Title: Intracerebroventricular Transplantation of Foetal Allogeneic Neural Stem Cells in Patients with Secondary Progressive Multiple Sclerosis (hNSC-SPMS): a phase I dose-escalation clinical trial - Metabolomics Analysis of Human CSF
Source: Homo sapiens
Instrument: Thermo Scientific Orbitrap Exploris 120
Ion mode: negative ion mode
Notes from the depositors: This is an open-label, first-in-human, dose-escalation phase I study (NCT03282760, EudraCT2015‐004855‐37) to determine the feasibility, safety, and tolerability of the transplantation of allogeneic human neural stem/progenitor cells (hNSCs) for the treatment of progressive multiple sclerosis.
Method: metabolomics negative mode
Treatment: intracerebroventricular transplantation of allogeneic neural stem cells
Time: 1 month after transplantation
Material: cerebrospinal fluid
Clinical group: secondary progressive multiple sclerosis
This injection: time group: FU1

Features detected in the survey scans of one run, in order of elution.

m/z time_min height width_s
667.1410 2.18 1.3e5 3
335.0033 2.19 9.7e5 1
587.2204 2.19 5.7e5 1
337.0003 2.19 5.0e5 1
282.9950 2.19 4.7e5 2
255.1966 2.19 4.5e5 2
343.0525 2.19 4.0e5 1
367.2224 2.19 3.3e5 5
599.0607 2.19 3.1e5 1
505.0518 2.19 2.8e5 1
381.1954 2.19 2.7e5 6
507.0307 2.19 2.6e5 6
744.1397 2.19 2.5e5 7
329.2883 2.19 2.2e5 7
469.2830 2.19 2.1e5 7
393.1046 2.19 2.0e5 2
317.0547 2.19 2.0e5 2
412.1711 2.19 1.9e5 6
521.0827 2.19 1.7e5 4
405.2678 2.19 1.3e5 3
413.1663 2.19 1.3e5 4
363.1848 2.19 1.3e5 4
354.2028 2.19 1.2e5 4
227.0220 2.19 9.8e4 2
187.0976 2.19 8.8e4 2
74.9908 2.19 6.7e4 2
509.0644 2.19 8.9e5 1
495.0489 2.19 5.6e5 2
417.3221 2.19 4.0e5 8
409.1359 2.19 3.3e5 2
507.1214 2.19 1.6e5 6
421.2991 2.19 1.5e5 6
225.0322 2.19 1.4e5 4
71.0139 2.19 1.3e5 4
421.2627 2.19 9.7e4 4
127.8973 2.19 9.6e4 2
149.9447 2.19 9.0e4 2
597.0987 2.19 9.4e5 4
334.1373 2.19 3.7e5 1
745.1181 2.19 3.7e5 3
391.2889 2.19 2.1e5 7
387.1250 2.19 2.0e5 2
359.2624 2.19 1.4e5 3
798.1262 2.19 8.6e4 2
367.2153 2.20 9.6e5 7
161.0458 2.20 8.8e5 1
417.3406 2.20 7.9e5 5
431.3377 2.20 7.0e5 2
307.1944 2.20 6.6e5 8
449.2945 2.20 6.4e5 5
405.3042 2.20 2.4e5 8
611.4018 2.20 1.9e5 6
179.0562 2.20 1.6e5 7
251.0961 2.20 1.3e5 2
954.1230 2.20 1.1e5 3
326.1877 2.20 1.1e5 3
953.2328 2.20 1.0e5 2
819.1363 2.20 9.3e4 2
521.3867 2.20 7.8e4 3
306.1967 2.20 7.0e5 9
352.2017 2.20 3.6e5 6
315.0214 2.20 3.4e5 2
253.1809 2.20 2.9e5 2
269.2487 2.20 8.3e4 3
599.0957 2.20 7.5e4 1
327.2178 2.21 9.2e5 2
313.2384 2.21 7.4e5 1
403.2886 2.21 6.7e5 6
421.3090 2.21 2.4e5 3
343.2673 2.21 1.6e5 3
137.8918 2.21 1.3e5 4
339.2359 2.21 1.2e5 4
112.0516 2.21 1.2e5 1
435.2782 2.21 1.1e5 3
423.3058 2.21 1.0e5 2
793.1678 2.21 1.0e5 4
951.2334 2.21 9.5e4 3
447.2963 2.21 8.8e4 2
135.0428 2.21 6.7e4 2
313.0965 2.21 1.3e6 1
534.4094 2.21 9.5e5 7
353.1997 2.21 6.1e5 8
311.0629 2.21 6.1e5 1
473.3850 2.21 4.9e5 6
669.1749 2.21 4.9e5 5
253.0754 2.21 2.5e5 1
253.2173 2.21 2.4e5 7
657.1563 2.21 2.0e5 2
450.2970 2.21 2.0e5 3
361.2781 2.21 1.9e5 3
617.4822 2.21 1.8e5 4
303.0202 2.21 1.8e5 2
368.2652 2.21 1.5e5 6
821.5662 2.21 1.3e5 3
519.1036 2.21 1.2e5 4
343.2491 2.21 1.1e5 1
153.8686 2.21 1.1e5 4
521.3972 2.21 1.1e5 2
594.1227 2.21 1.1e5 4
358.0132 2.21 9.8e4 2
